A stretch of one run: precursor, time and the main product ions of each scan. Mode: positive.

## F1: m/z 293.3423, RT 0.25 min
strong (>30%): 110.9723 142.1327 160.1355 160.9026 181.9617 182.9588 190.0153 199.1605 227.9488 233.0463 235.0023 241.9713 245.0965 254.9932 262.0282 265.0549 271.0294 271.9474 272.0634 274.9497 277.9740 291.0723

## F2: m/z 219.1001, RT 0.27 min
strong (>30%): 108.0111 116.9918 130.0451 138.0508 156.0773 158.0374 159.0119 171.0522 174.0187 177.0229 185.0147 190.0172 191.0389 192.9994 199.0389 200.0677 201.0145 201.0794 202.9487 209.0977 217.1385 217.1848

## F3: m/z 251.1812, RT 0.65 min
strong (>30%): 149.0922 166.0790 167.0677 232.8705 249.1443

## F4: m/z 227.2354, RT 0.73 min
strong (>30%): 117.0154 118.0830 137.0332 145.9217 147.0029 164.9144 171.0729 176.1169 183.1121 211.0529
medium (5-30%): 130.9665 168.0647 186.9439

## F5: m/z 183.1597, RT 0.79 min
strong (>30%): 141.9541
medium (5-30%): 83.9188 97.9656 106.0327 109.0619 112.9529 113.9617 114.9537 125.9777 126.9668 141.0474 143.9237 143.9978 151.9729 161.9710 163.9370 165.0829 165.1238 167.0111 167.9845 181.0736 183.1569

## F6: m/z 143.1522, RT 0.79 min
strong (>30%): 100.0286 116.0594 118.0615 120.9962 122.9675 125.0955 127.0318 140.9529

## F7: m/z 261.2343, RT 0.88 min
strong (>30%): 132.1056 133.1013 134.9980 155.0572 164.9093 181.0600 191.0031 195.9600 196.0909 198.1079 198.9453 204.0329 220.9661 222.9255 222.9909 243.2252 244.1178 245.0907 245.1219 254.9633 256.2581 259.0912

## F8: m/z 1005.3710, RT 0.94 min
strong (>30%): 605.0211 822.4175 943.9996 945.0079
medium (5-30%): 346.8477 370.8243 540.7010 759.5516 824.2903 944.0998
weak (<5%): 588.7845

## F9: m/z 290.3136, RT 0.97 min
strong (>30%): 121.0380 129.9030 140.1040 158.1199 160.1335 211.0733 273.2110

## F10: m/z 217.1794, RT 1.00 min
strong (>30%): 139.9768 156.0648 157.9597 170.9740 174.9911 177.0529 201.1780 201.9944 209.8232 215.1893

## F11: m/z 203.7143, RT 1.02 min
strong (>30%): 118.0574 145.9313 148.9466 170.0646 183.9929 187.0419 188.0675
medium (5-30%): 115.9910 131.0143 143.0730 144.0757 145.1847 146.0591 159.9668 183.9659 186.9547 189.0697

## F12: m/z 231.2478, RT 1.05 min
strong (>30%): 113.9641 128.9478 132.0985 155.1193 183.1088 185.1744 188.0502 189.9596 190.9647 199.2299 203.1727 213.1540 229.1676
medium (5-30%): 116.0746 118.0899

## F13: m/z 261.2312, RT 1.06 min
strong (>30%): 114.0852 130.0460 132.1008 146.9934 154.9260 154.9756 174.9991 216.0163 230.1280 245.0753 245.1003 247.7615 253.1716 259.1074 259.2484
medium (5-30%): 190.8465

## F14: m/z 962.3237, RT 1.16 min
strong (>30%): 698.6635 772.3212 785.9229 818.2452 959.9622
medium (5-30%): 343.8080 504.7977 586.8496 652.8825 719.8798 749.5977 778.9878 785.3038 861.1107 869.9384 871.4767 884.6071 890.8796 922.0302 941.9360 957.3635 960.0620

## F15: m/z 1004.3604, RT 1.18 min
strong (>30%): 744.7574 829.8637 921.3722 943.9896 985.1631
medium (5-30%): 308.3399 322.7244 414.1421 627.1561 724.8389 749.1133 780.0993 851.7303 885.0930 941.6373 944.1301 945.0084 945.3900

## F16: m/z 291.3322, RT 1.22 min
strong (>30%): 128.1016 142.1200 156.1044 160.1318 177.0050 180.0732 187.9435 227.9714 235.0527 247.1089 255.0394 273.2145 273.2500 289.1172
medium (5-30%): 169.8698 192.1954 198.9824 248.9402 254.2868 274.2376 275.9207

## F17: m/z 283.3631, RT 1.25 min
strong (>30%): 93.0674 141.1658 153.0124 170.9714 214.8421 221.0519 223.1068 226.0021 243.2222 247.2480 263.1555 265.2415 269.2523 281.0812

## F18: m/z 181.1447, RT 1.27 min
strong (>30%): 97.9619 100.9303 141.9553 147.0126 156.1345 159.0019 159.9643
medium (5-30%): 120.9679 128.9767 139.9580

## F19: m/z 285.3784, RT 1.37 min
strong (>30%): 129.0945 142.1675 149.1359 164.1537 171.1404 194.0814 194.9389 208.0484 215.2037 225.1083 241.2214 244.9628 246.2101 247.2352 258.1055 261.9333 266.2598 270.0231 283.0828
medium (5-30%): 230.0340

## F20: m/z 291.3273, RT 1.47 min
strong (>30%): 116.1055 116.9851 117.9556 158.1171 160.1297 161.1262 176.9255 194.9444 248.9714 273.2071 274.2177
medium (5-30%): 274.1848

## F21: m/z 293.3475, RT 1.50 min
strong (>30%): 160.1315
medium (5-30%): 119.0062 120.0679 140.9224 152.0589 159.9063 161.1366 179.1401 187.0827 205.0688 214.0292 223.1336 223.8535 225.0429 225.8167 231.0464 231.1492 239.0478 242.9554 261.2094 273.2194 291.2326

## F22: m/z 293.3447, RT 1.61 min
strong (>30%): 160.1317
medium (5-30%): 91.0495 102.0911 138.9265 163.8506 176.0694 188.0720 234.0230 252.8992 273.2307 291.1172
weak (<5%): 231.9789

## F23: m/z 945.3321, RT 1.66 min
strong (>30%): 154.1023 240.9003 409.9492 430.8276 481.8575 564.6351 588.7887 638.9102 752.5258 753.6888 758.8983 769.1611 771.8842 785.7664 803.7784 883.7903 927.5059
medium (5-30%): 497.6743 554.2764 932.2872

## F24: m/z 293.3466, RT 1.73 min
strong (>30%): 160.1297 166.0832 191.0196 205.0916 210.9749 235.0225 273.2064
medium (5-30%): 103.0483 120.0766 122.9191 123.0404 136.0219 139.0343 164.1131 181.8964 184.8847 207.0511 291.0832 291.1409
weak (<5%): 150.8981

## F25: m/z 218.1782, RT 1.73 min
strong (>30%): 144.0787 158.9592 176.9338 183.0952 185.0010 186.9330 199.0893
medium (5-30%): 155.9977

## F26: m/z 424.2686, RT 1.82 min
strong (>30%): 139.0344 179.0683 223.0921 283.2640 291.0843 292.0827
medium (5-30%): 117.0865 139.1118 162.8588 186.9195 194.8225 279.1100 288.1002 313.0782 353.0077 354.9731 356.1663 370.8509 378.2832 390.1946 395.9542 422.0676

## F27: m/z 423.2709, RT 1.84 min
strong (>30%): 139.0390 166.0561 223.0979 225.1061 231.1069 291.0860 319.8601 325.1235 391.4611
medium (5-30%): 94.0278 205.1514 207.8851 253.9826 265.0860 294.0681 335.1589 361.1667 365.3839 376.8486 380.2361 380.9192 421.2339

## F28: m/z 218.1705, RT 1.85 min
strong (>30%): 115.0457 142.9826 143.0682 144.0756 149.9731 173.1037 174.9885 176.9311 183.0952 193.9319 203.0677
medium (5-30%): 117.0628 171.0885

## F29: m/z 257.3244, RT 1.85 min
strong (>30%): 103.0705 120.0439 121.0357 151.1035 164.0188 167.9847 173.1508 174.0081 176.9073 187.9192 208.8329 238.9863
medium (5-30%): 119.8783 177.1615 197.7832 201.2147 240.1751

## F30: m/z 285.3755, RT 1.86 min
strong (>30%): 174.1498 191.1846 195.0364 195.1753 199.1651 200.8649 223.0913 223.1336 225.1026 226.1689 244.2566 245.9325 283.1098 283.1624
medium (5-30%): 194.9752 247.2449

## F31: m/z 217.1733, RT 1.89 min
strong (>30%): 85.9655 106.0860 143.0729 144.0762 159.9263 165.0881 170.9817 174.9831 183.1005 185.2012 187.0254 188.0663 198.1525
medium (5-30%): 148.8445

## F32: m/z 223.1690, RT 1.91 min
strong (>30%): 95.9710 130.9960 136.0101 139.0929 141.9588 165.0778 188.0199 198.1329

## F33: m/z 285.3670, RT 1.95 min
strong (>30%): 109.0578 117.0907 125.0949 131.9771 145.1175 162.0040 171.0884 188.0445 223.0845 241.0206 242.9707 243.2251 260.9938 267.2641 283.1490
medium (5-30%): 242.1495 256.8157 272.0903

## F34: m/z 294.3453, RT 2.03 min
strong (>30%): 109.0931 119.0604 142.1225 147.0535 160.1330 170.1423 177.8426 204.9262 205.1826 208.0628 209.9384 226.0288 234.0593 237.1042 243.1506 251.9695 256.0000 260.8781 276.0762 276.9927 279.2359 292.0814

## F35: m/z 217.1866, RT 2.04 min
strong (>30%): 128.9860 180.1026 183.0197 183.1031 193.0046 200.9493

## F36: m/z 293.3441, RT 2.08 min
strong (>30%): 114.0830 123.0405 136.0776 139.0273 140.1016 144.1007 160.1328 161.1442 177.0476 207.0769 209.9357 241.0981 249.1509 253.1113 273.2109 274.2216 275.0558 289.0093 291.0901 291.2326

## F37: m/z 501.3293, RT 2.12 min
strong (>30%): 191.0277 197.1203 198.0321 291.7997 299.0466 313.0955 338.1567 340.0988 344.1177 351.3754 358.1174 384.1023 403.0368 425.0975 428.0605 441.0180 446.3072 453.1303 456.0363 480.1247 483.0547 496.7379

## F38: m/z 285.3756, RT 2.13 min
strong (>30%): 109.0932 112.9910 115.0690 116.0702 117.0928 124.1065 125.0437 126.0962 143.1014 145.1127 147.0294 163.1483 173.1428 177.1666 191.0222 215.2009 242.1897 244.2347 248.2344 253.0812 265.1474 267.1535

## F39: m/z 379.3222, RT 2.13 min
strong (>30%): 100.8783 129.9732 134.9818 142.9396 181.0492 192.0301 196.1020 199.1285 247.8990 259.1327 268.2213 271.0967 276.1523 313.2187 317.9553 318.2321 318.2640 331.8671 334.8862 341.1821 355.7867 370.1228

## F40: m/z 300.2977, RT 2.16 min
strong (>30%): 137.0559 239.2373 241.0919 258.2368 259.0681 268.0665 278.8972
medium (5-30%): 91.0494 125.1373 166.8519 181.0627 213.0174 220.2805 225.1176 226.7985 237.0738 247.0603 256.8765 257.2458 268.0130 284.2259 285.1082

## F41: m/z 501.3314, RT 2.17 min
strong (>30%): 110.0662 137.0614 138.0579 185.0771 201.0570 210.0456 220.0210 248.9189 271.0744 293.9389 323.2325 329.8411 333.6501 336.3268 372.1131 397.8615 401.0509 415.0014 422.2275 430.0028 465.8501 499.2123

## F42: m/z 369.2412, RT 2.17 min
strong (>30%): 137.0637 166.0769 168.0676 206.8826 241.0768 253.9133 255.1227 315.1134 324.2098 337.7479 349.9492 367.0257 367.1820
medium (5-30%): 229.1874

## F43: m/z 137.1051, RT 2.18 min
strong (>30%): 111.1061 121.0381 122.0318 123.0870

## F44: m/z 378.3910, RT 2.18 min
strong (>30%): 135.0422 193.0328 199.1353 200.1327 225.8769 245.0881 249.8931 256.9407 261.1199 281.9799 289.0132 289.8968 295.1102 314.8768 318.2242 318.2351 324.8479 331.2049 332.2087 340.0592 348.9969 376.2045

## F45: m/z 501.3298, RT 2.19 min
strong (>30%): 120.0789 183.0577 186.0392 197.2268 198.0912 277.0031 295.0552 301.0772 301.9790 318.9358 345.0009 369.1134 373.1268 396.7902 412.9969 418.0385 432.5065 470.8102 485.1788 498.1499 499.1541 499.2652

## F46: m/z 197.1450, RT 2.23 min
strong (>30%): 123.0470 125.0562 130.9983 133.0789 151.0400 154.9704 158.9565 163.0695 170.9739 179.0387 179.0627 180.9608

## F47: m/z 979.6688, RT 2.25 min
strong (>30%): 499.1714 501.1550 502.1476
medium (5-30%): 219.0566 228.0468 302.1344 317.0656 349.1376 353.0972 422.9794 451.0871 501.0804 503.1582 682.6257 700.0945 713.9723 742.7436 817.2094 830.5682 844.8968 884.8140 891.0456

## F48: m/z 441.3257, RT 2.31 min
strong (>30%): 115.0222 155.1043 180.0734 194.0594 205.0432 227.0892 235.0987 239.0675 264.0988 287.1484 297.0716 303.0817 318.0584 341.3588 360.1841 371.0539 376.0533 377.2311 385.1132 386.8098 421.2094 439.2358

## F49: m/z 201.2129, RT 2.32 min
strong (>30%): 110.0326 112.9382 123.0404 140.0502 149.0413 155.0669 158.9642 170.0802 179.1134
medium (5-30%): 95.8620 125.0193 125.0906 163.0798 181.1216 182.9579 198.9742 199.0613

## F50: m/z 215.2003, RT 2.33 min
strong (>30%): 97.0070 112.0328 125.9801 128.0612 172.9493 173.1168 175.0069 186.9249 188.0638 191.1681 195.0642 200.1295 213.0812 213.1306
medium (5-30%): 140.0451

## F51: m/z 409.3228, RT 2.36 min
strong (>30%): 142.1248 185.0821 191.0332 191.1707 200.9070 205.1941 229.1176 246.8788 247.2260 264.9725 282.9724 320.9569 335.9102 358.1288 367.1658 367.8906 371.0536 373.2108 378.0816 392.2604 407.1377 407.1859

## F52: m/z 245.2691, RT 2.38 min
strong (>30%): 155.8336 176.9389 181.9956 185.1173 185.9412 187.0281 197.1343 198.1302 205.9701 211.1303 213.0782 213.2728 219.1124 226.1785 237.1349 243.1196 243.1444

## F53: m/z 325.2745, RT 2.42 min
strong (>30%): 267.2641 285.2774 323.1430
medium (5-30%): 107.9634 121.0860 143.8474 173.0512 183.1143 183.9739 188.0117 202.9286 255.9777 262.0847 265.2446 268.2734 283.0058 289.1173 292.0853 299.2324 303.2883 307.1316 311.1865

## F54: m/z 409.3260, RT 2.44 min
strong (>30%): 101.0743 107.0269 198.1443 202.9203 245.2279 250.0625 252.1151 268.0782 278.1101 282.1064 299.2912 305.1927 319.2199 339.0760 347.2181 370.2686 375.1432 391.1659 407.2705 407.7606
medium (5-30%): 103.0281 374.3652

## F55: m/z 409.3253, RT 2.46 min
strong (>30%): 124.0357 250.0751 257.0456 260.1566 265.0925 268.0847 279.1298 309.0284 309.0668 311.9525 314.6609 324.2129 339.2153 345.1227 347.0216 350.7047 359.2596 366.1945 367.0670 375.1472 380.9775 383.2140

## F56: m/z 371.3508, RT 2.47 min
strong (>30%): 133.0814 136.0776 212.8664 229.0515 261.1130 275.1383 275.2373 283.0329 301.9097 305.1579 325.2348 328.0542 333.1345 337.0346 344.7938 349.1004 353.1833 355.1679 360.1842 368.6622 369.2011 369.2393

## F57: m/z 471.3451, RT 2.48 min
strong (>30%): 127.1172 144.8540 167.0318 176.0588 176.1142 179.9746 186.1259 187.1044 235.1079 341.0354 370.1384 375.0508 413.2554 425.1470 434.3329 435.7648 441.8293 443.1603 464.6518 468.2525 469.1647 469.2404

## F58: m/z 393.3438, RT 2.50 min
strong (>30%): 104.0486 155.8686 156.1817 161.0659 163.0366 170.0387 171.1146 215.0721 249.0253 265.1250 274.0799 281.0714 295.0961 311.1553 313.9237 319.0956 324.1610 336.9616 345.0119 350.1981 352.2005 357.1921

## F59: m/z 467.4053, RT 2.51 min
strong (>30%): 155.0746 156.8763 166.0843 166.9753 249.1164 283.1468 313.9590 315.2189 317.0657 329.0389 340.1945 357.0793 360.2522 380.1353 387.1426 391.9141 419.6672 429.2186 434.4202 447.1908
medium (5-30%): 95.9146

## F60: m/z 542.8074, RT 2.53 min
strong (>30%): 129.1036 151.0399 182.0520 228.1790 236.0729 237.1380 283.1503 293.0963 310.1241 319.0598 339.9815 365.1214 384.3365 445.7821 460.6500 461.1242 480.2165 494.1206 499.1091 507.4923 509.9966 541.2943

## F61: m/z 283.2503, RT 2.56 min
strong (>30%): 141.1044 204.9663 251.0855 281.1360
medium (5-30%): 108.0173 116.0574 119.0888 128.9816 151.0791 159.0997 163.1383 170.9949 206.9996 218.8682 222.0264 223.2080 225.1086 238.1842 242.0909 245.1407 263.1265 265.1402

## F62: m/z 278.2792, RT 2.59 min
strong (>30%): 101.0564 113.0674 118.0878 150.0708 169.0233 170.0414 171.1278 181.0415 181.0843 184.0552 201.0456 203.1133 207.9915 219.1187 257.0458 258.0804 259.1546 263.1073 276.0867
medium (5-30%): 169.1035

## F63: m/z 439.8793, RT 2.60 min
strong (>30%): 434.9700 437.2321 438.2287
medium (5-30%): 75.0988 98.9174 110.0727 129.1150 146.0829 166.1203 211.7937 226.1130 254.9350 299.0918 388.2006 409.2328 424.7495 430.4691 430.7199 430.9764 431.7164 435.2242 437.7603

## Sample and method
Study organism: Homo sapiens
Mass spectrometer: maXis
Data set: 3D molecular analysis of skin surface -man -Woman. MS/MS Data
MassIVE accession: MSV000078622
